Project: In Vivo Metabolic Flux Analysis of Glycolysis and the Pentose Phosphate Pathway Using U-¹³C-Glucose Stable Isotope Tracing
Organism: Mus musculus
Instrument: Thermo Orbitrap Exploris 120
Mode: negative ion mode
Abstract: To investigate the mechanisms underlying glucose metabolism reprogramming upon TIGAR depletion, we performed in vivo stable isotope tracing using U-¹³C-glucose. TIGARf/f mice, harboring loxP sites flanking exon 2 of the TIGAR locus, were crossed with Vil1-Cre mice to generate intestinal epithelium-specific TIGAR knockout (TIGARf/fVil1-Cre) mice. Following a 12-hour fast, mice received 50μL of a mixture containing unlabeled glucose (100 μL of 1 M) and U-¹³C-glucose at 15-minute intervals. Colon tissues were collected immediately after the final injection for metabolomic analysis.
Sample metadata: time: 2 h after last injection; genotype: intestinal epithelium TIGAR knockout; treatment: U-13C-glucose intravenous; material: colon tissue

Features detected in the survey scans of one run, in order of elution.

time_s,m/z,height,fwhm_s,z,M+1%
262,75.0088,1.1e6,3,1,5
262,179.0561,7.8e5,3,1,8
262,142.9986,5.9e5,2,-,-
262,173.0092,5.0e5,3,-,-
262,215.0328,2.4e5,2,-,-
263,154.9474,7.7e5,4,-,-
263,172.9579,5.2e5,7,-,-
263,202.0289,3.5e5,17,-,-
263,321.0828,2.0e6,3,1,19
263,203.0231,7.0e5,16,-,-
263,236.9528,4.4e5,5,-,-
264,195.9059,4.3e5,4,1,13
264,158.9391,7.2e5,11,-,-
264,117.9287,7.7e5,5,1,8
265,118.9269,2.3e5,7,-,-
265,190.9860,2.7e5,10,-,-
265,173.0091,4.8e5,1,-,-
265,441.2031,4.7e5,17,-,-
265,114.9341,3.6e5,5,-,-
265,290.9450,3.5e5,7,-,-
265,168.9894,4.0e5,3,-,-
265,88.0404,3.9e5,1,-,-
266,117.9289,5.6e5,2,-,-
266,89.0244,2.0e6,2,-,-
266,191.9838,6.6e5,3,-,-
267,226.9964,4.8e5,6,-,-
267,195.0510,4.3e5,1,-,-
267,129.0194,6.8e5,2,-,-
267,165.0405,4.3e5,3,-,-
267,89.0244,2.0e6,2,-,-
267,75.0088,8.9e5,2,-,-
267,156.0278,6.2e5,1,-,-
267,215.0328,2.7e5,2,-,-
268,179.0561,2.1e6,2,1,7
268,181.0449,5.5e5,1,-,-
268,239.0772,5.0e5,3,-,-
268,198.0610,3.1e5,1,-,-
268,161.0455,2.6e5,2,-,-
268,195.0510,1.5e6,1,-,-
268,129.0193,7.0e5,1,-,-
268,216.0364,6.4e5,2,-,-
268,171.0387,2.7e5,2,-,-
268,249.9867,2.5e5,3,-,-
268,173.0092,8.8e5,4,-,-
268,250.9846,5.7e5,3,1,12
268,265.9955,5.6e5,2,-,-
268,187.0976,3.2e5,3,-,-
268,197.0577,3.1e5,6,-,-
268,204.9764,2.9e5,2,-,-
269,113.0244,1.6e6,1,-,-
269,112.0517,1.6e6,4,-,-
269,189.9655,4.7e5,3,-,-
269,179.0381,3.2e5,1,-,-
269,264.9975,2.9e5,2,-,-
269,208.9740,2.7e5,2,-,-
269,345.0874,2.4e5,3,-,-
269,231.0473,2.4e5,2,-,-
269,175.0186,1.5e6,4,-,-
269,174.9996,4.0e5,1,-,-
269,234.9915,3.4e5,5,-,-
269,190.9634,2.9e5,2,-,-
269,361.0129,2.6e5,1,-,-
269,306.9745,2.3e5,2,-,-
269,88.0404,4.8e5,4,-,-
269,305.9764,2.6e5,2,-,-
270,274.9501,2.0e6,4,-,-
270,256.9395,1.5e6,4,1,8
270,101.0244,1.4e6,2,-,-
270,178.0348,1.8e6,4,-,-
270,146.0652,9.6e5,1,-,-
270,147.0685,7.0e5,1,-,-
270,99.0088,6.7e5,7,-,-
270,83.0138,4.9e5,4,-,-
270,374.0421,4.3e5,2,-,-
270,152.9959,3.0e5,3,-,-
270,395.0207,2.5e5,2,-,-
270,85.0295,2.1e6,4,1,10
270,203.0866,1.7e6,3,-,-
270,119.0171,7.2e5,4,-,-
270,103.0037,3.2e5,7,-,-
270,541.0898,2.8e5,2,-,-
270,257.0153,2.5e5,4,-,-
270,127.0037,1.3e6,4,-,-
270,351.0568,7.5e5,2,-,-
270,421.0751,4.5e5,2,-,-
270,389.0127,4.3e5,2,-,-
270,443.0572,4.2e5,2,-,-
270,131.0350,3.7e5,3,-,-
270,377.0137,3.5e5,2,-,-
270,248.0533,3.4e5,2,-,-
270,769.0663,2.8e5,1,-,-
270,98.9491,2.6e5,2,-,-
271,129.0194,1.2e6,5,-,-
271,72.9931,1.1e6,4,-,-
271,73.0295,1.0e6,4,-,-
271,191.0197,7.4e5,6,-,-
271,174.0171,6.1e5,7,-,-
271,571.0526,5.3e5,2,-,-
271,88.0404,4.9e5,2,-,-
271,378.0112,4.4e5,3,-,-
